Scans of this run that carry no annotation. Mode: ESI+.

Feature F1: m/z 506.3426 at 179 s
121.065 23
233.192 4
506.348 100

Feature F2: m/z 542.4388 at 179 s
57.071 8
197.120 13
233.193 6
265.143 9
271.157 22
315.178 13
383.275 69
385.254 22
395.281 19
409.271 15
427.243 12
427.306 23
507.404 45
507.428 31
525.419 13
542.437 100

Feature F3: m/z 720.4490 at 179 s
121.065 2
133.087 4
233.180 1
233.196 3
235.119 2
249.099 2
259.209 3
277.217 8
376.327 2
379.257 1
590.399 2
591.411 1
604.424 1
647.434 1
703.496 2
703.526 6
703.552 2
720.451 100

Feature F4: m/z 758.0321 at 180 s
57.073 18
121.064 23
133.086 25
147.079 24
165.090 29
175.098 18
177.114 15
191.099 17
233.189 61
234.193 17
277.217 100
278.220 28
279.150 14
321.241 27
448.273 18
749.480 18
755.575 30

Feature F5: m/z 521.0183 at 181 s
57.076 3
89.061 2
91.055 1
121.064 1
121.072 4
133.093 1
175.096 1
177.116 3
233.191 7
277.216 8
521.018 100

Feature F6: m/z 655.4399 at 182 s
87.044 2
100.111 2
121.063 3
165.095 2
219.174 2
233.193 2
263.195 4
265.162 1
277.219 3
337.022 2
470.123 2
525.182 3
581.241 6
582.209 2
582.248 18
638.311 40
655.438 100

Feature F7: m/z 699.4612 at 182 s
57.072 2
121.063 2
131.067 1
133.084 2
165.091 2
175.098 1
209.112 1
211.139 1
233.186 5
263.202 2
277.214 5
639.213 2
697.209 1
699.461 100

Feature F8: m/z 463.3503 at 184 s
57.073 4
89.062 1
133.087 8
177.115 9
209.115 3
277.216 6
309.189 1
398.779 4
430.099 5
454.838 12
463.349 100

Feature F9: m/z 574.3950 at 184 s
89.061 5
133.084 7
147.081 5
162.136 5
166.096 7
235.132 6
277.219 10
283.177 6
330.721 5
360.220 5
458.316 11
459.320 22
500.365 6
509.816 12
515.352 8
557.430 16
565.878 17
574.393 100

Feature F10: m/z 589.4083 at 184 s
59.063 100
133.085 17
135.082 6
149.098 4
309.208 12
571.223 4
572.423 16
580.899 22

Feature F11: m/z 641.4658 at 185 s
57.072 23
89.064 21
133.087 60
175.094 23
177.111 47
273.222 46
274.228 100
277.217 27
303.233 20
488.363 32
576.413 21
577.402 21
603.418 22
620.417 56
620.436 37
632.920 65
632.955 30
639.327 30

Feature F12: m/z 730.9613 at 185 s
57.070 23
121.071 22
131.073 17
133.085 17
165.094 29
175.097 60
177.107 40
233.189 15
234.198 15
236.200 31
277.212 100
278.211 17
278.225 33
281.169 17
322.244 27
451.237 43
693.462 26
713.514 80

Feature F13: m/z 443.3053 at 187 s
309.210 37
323.224 100
383.249 18
383.286 8

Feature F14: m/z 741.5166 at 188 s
707.462 49
724.439 100

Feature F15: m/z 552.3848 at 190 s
100.111 4
121.062 17
131.072 13
165.094 20
209.122 17
273.220 13
277.218 38
283.176 13
313.205 14
543.867 100

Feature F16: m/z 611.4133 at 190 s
99.127 4
100.117 2
121.064 4
133.088 4
159.062 1
165.087 2
177.121 1
207.143 2
219.174 3
221.121 2
221.146 1
233.188 3
277.212 8
327.219 4
420.247 3
551.249 5
594.373 4
611.413 100

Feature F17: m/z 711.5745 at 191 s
367.282 100
651.542 4
711.576 12

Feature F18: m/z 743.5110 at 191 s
121.066 2
133.088 4
147.077 2
175.098 4
177.108 1
233.194 3
459.247 2
559.371 2
683.497 15
743.509 100

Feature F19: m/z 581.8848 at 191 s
89.060 10
233.195 24
419.284 5
581.889 100

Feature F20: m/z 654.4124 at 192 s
57.072 2
233.193 5
469.128 3
525.190 7
533.785 2
581.240 25
581.276 3
637.299 72
637.358 6
654.411 100

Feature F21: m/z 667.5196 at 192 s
88.075 2
308.223 1
309.210 25
323.223 13
365.236 1
383.249 5
607.467 1
607.494 14
650.443 4
667.514 100

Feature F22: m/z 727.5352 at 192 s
309.210 21
323.221 6
383.245 6
443.268 18
607.502 7
667.517 100
727.532 13

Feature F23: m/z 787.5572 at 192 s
102.127 2
309.209 2
309.221 3
383.249 5
443.264 29
635.505 3
705.455 5
727.577 3
787.551 100

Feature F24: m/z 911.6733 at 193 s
133.088 1
260.209 1
266.160 1
782.539 1
826.599 4
858.558 2
876.627 4
894.566 3
894.603 5
894.652 7
911.667 100

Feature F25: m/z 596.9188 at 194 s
219.175 100
233.192 4
532.335 3
580.375 7
596.910 69

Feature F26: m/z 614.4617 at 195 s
121.065 2
133.082 2
135.082 2
147.068 2
163.101 3
191.091 3
223.094 3
233.186 3
277.222 7
335.227 3
373.187 17
485.308 43
597.438 25
597.465 7
614.461 100

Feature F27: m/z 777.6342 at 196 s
89.061 4
133.086 15
177.113 12
221.139 4
259.206 4
277.217 10
278.220 8
321.242 4
389.343 7
390.346 15
535.311 8
536.315 11
604.412 5
647.436 28
648.439 90
759.558 4
760.564 100
775.110 7

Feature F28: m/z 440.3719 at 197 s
85.103 4
89.059 3
113.000 4
121.067 21
133.085 5
165.096 27
169.025 8
171.029 10
227.128 100
248.014 6
325.239 54
423.282 36
440.372 96

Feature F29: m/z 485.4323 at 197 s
57.074 6
83.087 7
89.058 5
90.068 5
100.113 35
121.063 27
165.089 12
165.094 13
166.096 15
177.101 9
209.116 14
271.152 27
272.155 45
369.256 8
369.271 10
370.269 100
468.374 40

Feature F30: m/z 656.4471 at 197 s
135.080 6
277.219 5
459.285 4
491.274 3
515.335 5
518.379 3
582.259 4
583.255 11
605.281 4
639.316 97
639.372 7
656.452 100

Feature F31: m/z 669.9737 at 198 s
89.061 16
121.065 41
133.085 38
147.078 32
165.091 48
166.093 16
191.105 24
209.112 25
233.195 100
235.122 16
249.097 17
277.216 91
278.223 21
279.144 16
337.159 20
403.752 21
660.964 27
661.469 27

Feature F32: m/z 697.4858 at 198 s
88.112 7
147.075 3
233.190 3
393.082 3
637.303 89
697.476 100

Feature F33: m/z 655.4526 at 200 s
582.241 4
582.285 5
638.313 100
655.451 30

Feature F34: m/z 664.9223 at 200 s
57.074 3
89.062 5
121.067 4
133.085 6
147.080 5
165.090 3
175.105 4
177.114 4
209.121 4
221.143 2
233.187 7
277.217 15
321.244 7
451.233 2
603.415 2
647.439 36
662.352 2
664.932 100

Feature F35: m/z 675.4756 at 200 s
88.110 43
147.079 6
177.108 20
658.484 79
675.470 100

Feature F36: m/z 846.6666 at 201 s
86.098 1
88.113 11
132.137 8
184.073 4
828.551 4
829.346 20
846.661 100

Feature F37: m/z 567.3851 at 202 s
57.071 4
121.061 7
133.082 1
147.077 1
149.096 1
165.086 2
173.094 1
233.193 2
277.214 1
365.271 2
453.742 4
502.803 6
567.384 100

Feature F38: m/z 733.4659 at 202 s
89.061 5
133.086 16
165.090 4
177.112 11
221.138 4
277.216 13
278.219 8
321.243 5
322.246 4
389.341 8
390.344 10
491.285 15
492.287 17
560.386 4
603.409 48
604.413 100
715.534 15
716.538 86

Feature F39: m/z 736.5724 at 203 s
100.112 2
133.087 1
177.110 1
277.217 2
390.345 1
451.280 1
493.292 2
494.298 2
495.302 1
581.274 1
604.410 1
605.411 1
606.416 6
607.426 8
637.340 3
718.545 2
719.543 10
736.571 100

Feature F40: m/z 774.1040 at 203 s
59.064 100
715.559 70

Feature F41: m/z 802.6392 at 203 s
88.113 6
132.136 1
132.148 1
419.779 1
715.542 1
800.063 1
802.635 100

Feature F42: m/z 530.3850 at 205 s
57.069 2
133.082 13
149.095 6
165.088 6
233.189 8
273.225 37
277.210 20
400.298 10
444.333 31
465.790 11
488.364 27
530.382 100

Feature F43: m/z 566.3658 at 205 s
57.070 3
566.364 100

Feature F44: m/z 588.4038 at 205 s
57.075 67
165.092 57
233.186 67
259.201 71
277.219 92
515.352 100

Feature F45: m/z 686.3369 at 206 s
59.063 20
277.217 44
626.177 100

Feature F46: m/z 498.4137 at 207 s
57.074 4
89.056 3
121.069 3
133.085 3
165.091 4
165.096 4
177.110 4
209.114 5
263.198 5
271.152 55
327.226 12
369.266 77
369.288 3
372.961 15
383.276 23
425.345 9
481.393 61
498.419 100

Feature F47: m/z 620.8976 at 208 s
57.072 5
89.062 4
121.068 4
133.088 15
147.079 4
165.094 6
177.113 7
209.119 4
221.139 6
233.192 19
265.171 5
277.217 21
278.218 6
321.248 6
491.285 12
603.410 66
604.415 4
620.904 100

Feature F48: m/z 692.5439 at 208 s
89.062 1
133.084 1
166.095 1
278.224 1
279.225 1
323.241 1
449.266 3
450.270 2
451.272 1
561.383 3
562.366 1
562.393 12
563.393 13
674.489 1
674.512 1
675.519 11
675.555 1
692.546 100

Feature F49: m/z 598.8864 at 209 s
57.074 2
89.065 2
121.065 4
134.091 2
147.080 2
165.090 3
209.117 2
233.194 4
234.196 4
277.216 9
278.221 8
322.242 2
333.195 2
469.317 3
477.772 3
495.242 5
533.834 2
598.888 100

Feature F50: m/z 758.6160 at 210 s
88.113 8
132.137 5
184.065 1
184.077 4
693.486 6
693.521 1
758.612 100

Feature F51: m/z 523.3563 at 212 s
57.072 8
87.043 6
121.065 7
193.124 4
277.215 7
458.784 3
523.364 100

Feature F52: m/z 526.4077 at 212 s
57.074 2
83.079 1
100.112 1
103.041 1
121.071 3
147.076 2
165.092 1
177.088 1
209.110 1
227.121 1
267.121 25
285.147 4
379.248 31
397.266 4
491.360 8
491.397 1
526.409 100

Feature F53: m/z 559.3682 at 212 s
57.072 2
121.062 3
131.071 1
133.084 2
147.082 2
165.091 3
209.117 1
233.189 5
267.124 2
277.213 5
321.244 2
381.729 2
429.316 2
438.726 1
494.790 2
550.896 2
557.588 2
559.369 100

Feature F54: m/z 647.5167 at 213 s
121.064 1
133.085 2
134.088 1
165.090 1
177.111 1
209.116 1
278.215 1
323.252 1
404.233 3
405.238 7
406.239 4
516.362 3
517.364 13
518.367 19
629.459 1
629.484 1
630.492 15
647.519 100

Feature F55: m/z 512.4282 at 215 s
57.071 3
121.064 4
121.075 1
133.084 5
165.089 6
177.108 4
271.154 33
327.205 27
383.277 47
439.362 4
495.401 39
512.424 100

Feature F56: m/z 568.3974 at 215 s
57.073 2
87.042 2
89.058 3
121.063 11
133.086 8
135.075 12
147.077 6
165.095 5
179.108 5
221.127 17
227.119 4
233.195 6
283.173 5
476.308 8
568.399 100

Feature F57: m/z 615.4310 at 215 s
100.112 100
135.076 8
233.182 33
277.219 67
495.228 97

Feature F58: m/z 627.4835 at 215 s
88.109 16
133.089 9
167.105 5
177.109 5
233.192 6
277.227 9
365.254 7
403.231 5
515.352 69
627.478 100

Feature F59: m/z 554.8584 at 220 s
57.071 6
57.078 2
58.074 3
121.066 8
147.077 4
209.116 2
211.131 2
218.106 4
233.184 2
233.196 5
259.208 4
277.218 3
278.212 4
278.231 8
280.228 6
289.173 4
427.292 2
554.854 100

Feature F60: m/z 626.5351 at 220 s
88.112 25
624.568 2
626.532 100

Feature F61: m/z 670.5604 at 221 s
88.113 6
541.158 15
597.216 22
653.279 100
670.559 47

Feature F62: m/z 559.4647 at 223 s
89.063 2
121.065 2
122.073 1
133.084 1
135.088 2
165.091 2
166.094 1
210.123 1
278.214 1
315.180 3
316.183 8
317.185 14
318.189 9
428.305 5
429.311 17
430.316 23
542.441 15
559.467 100

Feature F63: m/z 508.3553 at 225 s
57.072 4
87.046 1
121.063 4
135.081 2
147.080 2
149.095 1
165.089 2
179.102 1
209.116 3
233.187 6
259.199 1
277.215 8
289.216 1
311.147 1
321.237 2
423.268 1
467.298 2
508.355 100

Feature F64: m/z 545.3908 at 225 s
57.073 1
89.061 1
121.063 3
133.083 1
147.080 3
163.111 1
209.117 1
233.187 4
277.209 8
424.751 2
545.391 100

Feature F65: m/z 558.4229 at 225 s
89.060 4
121.064 8
122.066 5
133.086 6
134.087 3
165.091 8
166.094 6
210.117 5
277.218 3
315.179 29
316.182 55
317.185 42
427.304 11
428.308 49
429.312 100
540.429 5
541.436 49
556.685 4

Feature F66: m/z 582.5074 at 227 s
88.076 3
88.113 33
580.652 1
582.508 100

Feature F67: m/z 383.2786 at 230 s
121.068 10
130.936 12
165.091 13
172.989 6
209.118 13
271.150 100
339.003 9
383.278 81

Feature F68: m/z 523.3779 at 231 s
57.074 6
118.075 2
119.050 2
121.067 5
133.083 1
165.092 4
177.125 3
191.103 2
277.218 13
523.379 100

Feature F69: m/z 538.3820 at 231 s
88.084 12
88.110 9
88.118 17
177.112 17
183.103 17
183.139 13
277.221 21
281.052 16
283.060 5
538.390 100

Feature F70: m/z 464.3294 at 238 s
57.073 6
121.067 2
147.085 1
175.097 1
233.188 8
277.197 2
289.206 2
464.330 100

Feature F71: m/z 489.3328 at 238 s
134.091 6
209.120 14
234.193 13
277.212 24
317.102 13
359.196 9
360.200 48
429.337 5
472.334 100

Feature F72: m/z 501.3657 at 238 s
149.094 13
233.180 4
501.366 100

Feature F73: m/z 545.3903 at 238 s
57.067 1
57.074 3
121.067 5
133.086 2
149.093 3
175.097 2
209.105 4
233.173 2
233.191 7
259.196 9
277.204 3
277.218 12
321.029 9
377.089 11
433.156 2
532.391 13
545.389 100

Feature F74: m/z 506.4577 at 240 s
83.088 6
100.112 47
506.457 100

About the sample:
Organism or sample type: Rattus norvegicus
Study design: Rats selectively bred for low (LCR) or high (HCR) running capacity were sampled at rest or after 10 minutes of exercise. Mitochondria isolated from gastrocnemius muscle were profiled by lipidomics-style LC-MS. The design compares exercise versus rest and the two lines.
Strain: high capacity runner (HCR)
Material: isolated skeletal muscle mitochondria (gastrocnemius)
Method: positive mode
Treatment: rest (no exercise)
Project: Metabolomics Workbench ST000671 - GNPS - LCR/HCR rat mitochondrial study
